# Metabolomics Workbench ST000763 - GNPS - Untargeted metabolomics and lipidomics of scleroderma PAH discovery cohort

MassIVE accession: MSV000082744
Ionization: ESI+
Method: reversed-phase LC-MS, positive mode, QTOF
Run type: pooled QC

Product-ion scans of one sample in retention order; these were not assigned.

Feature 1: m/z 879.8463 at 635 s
mz,intensity
579.5264,999
580.5303,905
578.5200,835
605.5431,821
606.5463,720
577.5116,439
604.5394,370
581.5424,232
582.5453,194
576.5104,162
862.7892,81
603.5401,75
608.5645,46
607.5646,38
550.4925,37
575.5084,30
549.4911,27

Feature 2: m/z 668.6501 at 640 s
mz,intensity
370.3567,999
371.3601,709
369.3525,400
161.1331,34
147.1167,25
162.1360,21

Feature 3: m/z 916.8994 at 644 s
mz,intensity
617.5499,999
603.5339,541
619.5648,434
601.5210,232
615.5349,225
898.8964,104
899.8097,103
629.5507,97
643.5636,71
591.5319,65
605.5508,56
575.5051,55
589.5208,42
593.5492,33
631.5676,31
881.7930,23
587.5023,22
645.5848,21

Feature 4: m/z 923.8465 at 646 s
mz,intensity
909.7881,999
88.1128,246
89.1186,99
578.5220,94
88.0748,47
626.5445,39
605.5544,38

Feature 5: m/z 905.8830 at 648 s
mz,intensity
606.5533,999
604.5384,920
605.5513,616
603.5353,563
608.5700,314
607.5671,158
632.5701,131
576.5086,73
888.8099,60
631.5667,56
578.5232,43
575.5052,41
577.5177,29

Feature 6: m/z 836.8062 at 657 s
mz,intensity
563.5379,999
537.5306,604
184.0722,315
776.5953,298
563.5046,238
551.5064,236
565.5620,198
577.5136,185
819.7672,162
549.4960,151
591.5801,137
537.4792,135
565.5443,75
833.9749,73
577.5335,68
819.6024,54
537.4985,51
579.5489,45
348.2260,35
347.2251,35
777.5722,35
186.0823,34
777.5923,31
591.5706,31
577.5578,30
565.4885,30
563.4799,30
535.5153,29

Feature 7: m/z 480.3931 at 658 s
mz,intensity
88.1125,999
480.3943,915
89.1153,294
297.0808,212
372.9707,198
281.0490,137
339.2891,121
89.1251,116
372.9886,95
344.9387,46
90.1233,23
70.0674,21

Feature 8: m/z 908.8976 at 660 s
mz,intensity
607.5603,999
606.5543,526
579.5339,390
609.5712,365
608.5688,341
635.5956,322
605.5512,158
578.5253,85
634.5861,77
577.5115,31
633.5821,21

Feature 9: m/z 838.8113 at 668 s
mz,intensity
565.5528,999
838.8143,321
537.5231,274
791.5484,164
551.5065,149
761.5167,141
778.6199,117
821.8013,97
773.5453,85
579.5250,72
778.5968,64
565.5139,55
778.5707,50
821.7715,48
593.5881,48
184.0673,46
761.4841,43
773.5762,40
779.6017,34
398.3934,30
773.5169,29
321.2060,28
779.5583,24
621.6326,22

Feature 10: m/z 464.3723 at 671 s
mz,intensity
464.3680,999
74.0992,523
343.0190,411
447.1254,142
429.0851,111
337.2015,99
88.1157,85
431.0749,84
431.0916,84
252.1768,64
341.0195,50
280.1310,45
102.1302,41

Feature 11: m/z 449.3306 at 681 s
mz,intensity
59.0623,999
366.1893,622
388.9765,395
150.0660,245
350.3404,187
344.9614,186
345.2367,186
294.9225,172
84.0835,161
389.0025,99
389.0944,99
389.2225,99
367.1298,96
367.1650,96
88.1135,94
88.1194,70
128.9539,57
366.2285,48
328.9653,45
323.2332,45
279.0064,42
221.0120,37
183.0174,34

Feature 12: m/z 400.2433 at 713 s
mz,intensity
88.1133,999
74.0987,170
339.9716,157
88.0775,117
220.9194,83
279.9271,77
338.9694,67
257.9635,42
128.9545,34
383.2974,26

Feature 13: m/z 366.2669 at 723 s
mz,intensity
279.0932,999
88.1131,467
201.0453,115
223.1079,33
331.2492,27
331.9515,25
263.0184,24

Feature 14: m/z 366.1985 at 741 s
mz,intensity
279.0936,999
88.1131,383
366.2001,310
201.0466,152
263.0134,71
296.9142,58
305.9701,43
181.0580,38
331.9617,26
305.9035,25
223.0995,21

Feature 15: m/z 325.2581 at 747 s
mz,intensity
88.1136,999
264.9902,740
325.2588,681
223.1054,519
238.1555,214
224.1387,185
84.0835,170
242.1826,156
220.9709,115
281.0318,103
221.0125,103
205.0178,88
139.0108,73
222.9741,69
181.0617,62
283.1606,52
264.9521,50
265.0234,50
100.1124,46
308.1653,27

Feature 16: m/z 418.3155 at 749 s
mz,intensity
88.1136,999
336.1266,61
357.9484,52
245.0238,52
358.0098,31
105.0303,23

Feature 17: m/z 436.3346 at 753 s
mz,intensity
391.2874,999
271.9722,892
149.0242,793
263.0544,410
419.3151,369
88.1170,271
279.1621,181
169.9093,165
375.9797,140

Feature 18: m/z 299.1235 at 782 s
mz,intensity
187.0011,999
238.9346,689
130.9367,595
299.1203,428
180.9792,367
255.0205,356
239.0126,345
105.0285,267
80.9492,200
243.0662,174
128.9529,84
212.1400,72
96.9501,24

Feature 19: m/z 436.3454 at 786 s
mz,intensity
436.3447,999
391.2850,394
149.0243,360
353.2099,120
88.1140,105
271.9674,79
376.0147,62
271.9838,59
213.9351,52
167.0336,52
279.1640,40
392.0289,32
169.9088,31
348.0381,30
263.0604,26
419.3169,16
315.9542,14

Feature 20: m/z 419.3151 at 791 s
mz,intensity
419.3121,999
149.0239,555
358.9561,392
88.1137,341
298.9514,172
314.9718,161
257.0012,133
275.1665,110
89.1171,101
363.1734,63
57.0715,62
127.1461,37
340.9429,31
71.0868,28

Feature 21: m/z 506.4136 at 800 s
mz,intensity
116.1445,999
506.4185,521
88.1144,303

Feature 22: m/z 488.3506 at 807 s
mz,intensity
488.3571,999
471.3212,112
471.3371,99
359.2114,43

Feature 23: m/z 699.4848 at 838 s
mz,intensity
699.4918,999
601.5129,260
579.5347,229
639.1545,32
429.2375,11
120.9638,7

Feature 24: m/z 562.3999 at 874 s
mz,intensity
562.3997,999
88.1134,232
502.1218,98

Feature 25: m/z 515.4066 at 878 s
mz,intensity
515.4131,999
455.2204,869
437.2143,378
143.0171,349
329.2082,224
455.1102,105
457.2128,88
329.2322,75
125.1064,74
161.0233,63
88.1162,62
347.2274,61
263.0190,53
413.2664,50
345.0152,46
307.0562,43
100.1171,41
89.0114,39
115.0218,35
366.9568,32
345.0637,31
55.0208,24
89.1173,23

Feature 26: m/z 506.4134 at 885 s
mz,intensity
116.1435,999
506.4180,460
88.1125,258

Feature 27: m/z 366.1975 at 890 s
mz,intensity
279.0932,999
366.1992,413
88.1135,346
201.0451,188
331.9483,128
282.1817,95
306.0099,66
321.9952,61
305.9475,60
263.0264,55
262.0011,49
296.9176,39
286.9028,38
266.9951,37
223.1072,34
203.9560,32
201.8992,32
280.9374,32
280.9617,25
254.8974,24
245.9636,24

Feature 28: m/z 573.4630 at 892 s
mz,intensity
573.4645,999
59.0642,244
455.2173,152
513.1848,150
413.2712,96
453.1841,81
513.2248,64
490.2425,63
414.2631,58
266.9952,46
513.0825,43
415.2763,39
538.3239,22
253.9845,15

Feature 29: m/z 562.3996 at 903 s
mz,intensity
562.3990,999
88.1140,266
502.1161,49
359.1784,14

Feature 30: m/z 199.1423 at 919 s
mz,intensity
157.9751,999
199.1440,553
158.0104,387
116.9492,369
98.9763,345
98.9616,273
57.9378,141
85.9421,114
138.9634,79
180.9798,75
113.9859,72
157.9503,56
157.0972,56
80.9492,35
180.9734,30
121.9670,25

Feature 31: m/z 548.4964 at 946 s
mz,intensity
475.4167,999
419.3533,889
548.5031,683
149.0602,413
107.0503,217
167.0707,172
531.4771,118
489.2536,64
163.1110,49
205.1225,39
219.1726,38
471.2312,35
88.1129,33
317.0977,29
74.0975,25
102.1304,23

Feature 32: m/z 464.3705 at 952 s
mz,intensity
464.3742,999
74.0984,527
447.1243,186
431.0847,164
343.0134,129
341.0226,45
88.1130,34
429.0901,13

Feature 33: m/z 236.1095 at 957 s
mz,intensity
158.0115,999
159.0640,934
98.9750,575
175.9862,144
98.9844,108
74.9331,31

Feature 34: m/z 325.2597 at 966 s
mz,intensity
88.1140,999
264.9938,707
325.2628,588
223.1049,178
242.1835,169
220.9780,129
265.0342,106
204.9936,93
181.0613,58
84.0831,40
264.9653,35
238.1610,34

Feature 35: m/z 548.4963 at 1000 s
mz,intensity
475.4143,999
548.5043,911
419.3551,807
149.0594,394
167.0704,256
107.0497,181
531.4813,133
489.2581,66
317.1065,56
163.1102,44
219.1736,44
88.1134,37
205.1207,31
102.1265,27
531.4194,23

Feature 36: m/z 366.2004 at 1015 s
mz,intensity
279.0941,999
88.1137,370
366.1978,273
201.0477,102
331.9532,71
261.9976,70
263.0210,67
296.9186,61
314.9201,52
305.9527,34
348.9889,29
223.1076,23

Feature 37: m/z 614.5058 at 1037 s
mz,intensity
100.1137,999
563.3443,694
579.3719,689
281.0150,633
597.3881,335
295.0305,199
267.0003,139
309.0478,118
579.5231,117
252.9840,87
549.3210,78
309.0763,64
597.4514,60
551.3034,57
83.0867,44
238.9616,38

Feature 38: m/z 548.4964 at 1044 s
mz,intensity
475.4160,999
419.3517,703
149.0600,353
107.0507,177
167.0699,171
489.2575,130
163.1111,81
531.4818,64
88.1124,42
102.1306,39
219.1752,37
205.1197,33

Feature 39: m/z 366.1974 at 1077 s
mz,intensity
279.0931,999
88.1131,261
201.0451,171
331.9525,165
314.9299,160
243.8893,147
296.9158,130
366.1927,130
347.9436,126
164.9181,68
303.9101,66
283.1704,63
280.9162,63
245.8907,59
348.9764,56
254.9034,48
223.0999,45
261.9983,37
245.9721,35
239.1354,35
223.1241,34
200.0185,32
157.9670,28
331.9637,27
286.8900,25
283.1632,25
282.1737,25
280.9002,25

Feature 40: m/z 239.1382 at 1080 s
mz,intensity
239.1391,999
152.0704,238
152.9183,172
197.0879,153
163.0742,139
154.0884,120
170.0771,102
197.1007,102
88.1150,91
84.0877,89
155.0430,75
194.9281,67
112.9200,51

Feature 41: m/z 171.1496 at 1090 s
mz,intensity
171.1462,999
129.1046,193
72.0450,185
129.0599,110
112.9178,77
89.0748,69
55.0610,36
89.0675,23
55.0558,18

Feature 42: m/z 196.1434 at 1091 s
mz,intensity
154.9801,999
113.9516,822
196.1453,726
69.9667,190
71.9430,110
113.9625,104
71.9509,55

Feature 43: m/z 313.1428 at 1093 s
mz,intensity
149.0225,999
91.0558,845
205.0849,389
294.8715,135
186.8869,135
228.9017,71
296.1431,54
128.9500,54
212.1384,46
88.0786,44
100.1158,31
294.9312,27
216.8939,23

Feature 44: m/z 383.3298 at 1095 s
mz,intensity
383.3326,999
322.9904,435
130.9330,259
172.9803,196
218.9471,138
339.0075,105
278.9730,90
174.9227,82
260.9564,81
216.9675,63
112.9224,59
234.9804,54
218.9125,52
256.9675,48
262.9290,47
180.9787,37
190.9921,37
242.9879,35
262.9668,35
263.0263,31
262.8989,30
201.0088,29
158.9038,28
172.9459,23
202.9737,21
323.0220,21
158.9616,20
59.0624,19

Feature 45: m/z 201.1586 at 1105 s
mz,intensity
98.9764,999
99.9789,513
201.1608,427
159.9696,425
140.0063,251
160.0358,235
160.0094,173
118.9454,169
115.9874,152
100.9564,142
141.0054,126
82.9996,113
142.0865,105
71.9520,101
159.9876,90
159.1146,89
100.0212,88
159.0425,67
100.1109,53
75.0601,46
58.0696,40
114.0507,38
141.0395,21

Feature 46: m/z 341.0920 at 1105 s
mz,intensity
341.0939,999
296.9575,567
280.9216,251
296.8683,214
158.9031,203
236.9375,203
296.8977,201
254.8614,163
214.9498,161
154.9319,159
194.9240,143
210.8695,133
218.9640,130
220.9421,87
98.9773,76
280.9480,74
165.0731,70
214.9900,64
172.9542,58
322.9888,53
296.9940,50
233.0341,45
221.0071,43
176.9070,39
236.9708,22
158.9997,18

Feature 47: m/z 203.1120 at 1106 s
mz,intensity
101.0093,999
143.0549,896
82.9981,518
143.0168,494
203.1151,294
56.9723,39

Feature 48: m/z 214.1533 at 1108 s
mz,intensity
197.1288,999
113.0351,301
85.0426,174
197.0897,163
155.0786,136
153.9486,108
154.9317,72
144.9880,70
172.1438,38

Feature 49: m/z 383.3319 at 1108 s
mz,intensity
383.3312,999
322.9906,404
130.9323,300
172.9777,192
218.9507,181
339.0051,125
174.9196,98
322.9638,94
218.9102,87
256.9948,84
216.9693,80
278.9718,75
323.0276,72
234.9783,71
180.9863,70
112.9221,64
263.0212,59
260.9561,53
339.0669,46
262.9685,46
325.2817,45
257.0559,45
298.1982,43
172.9489,41
256.9598,39
323.0873,36
202.9683,36
217.0143,35
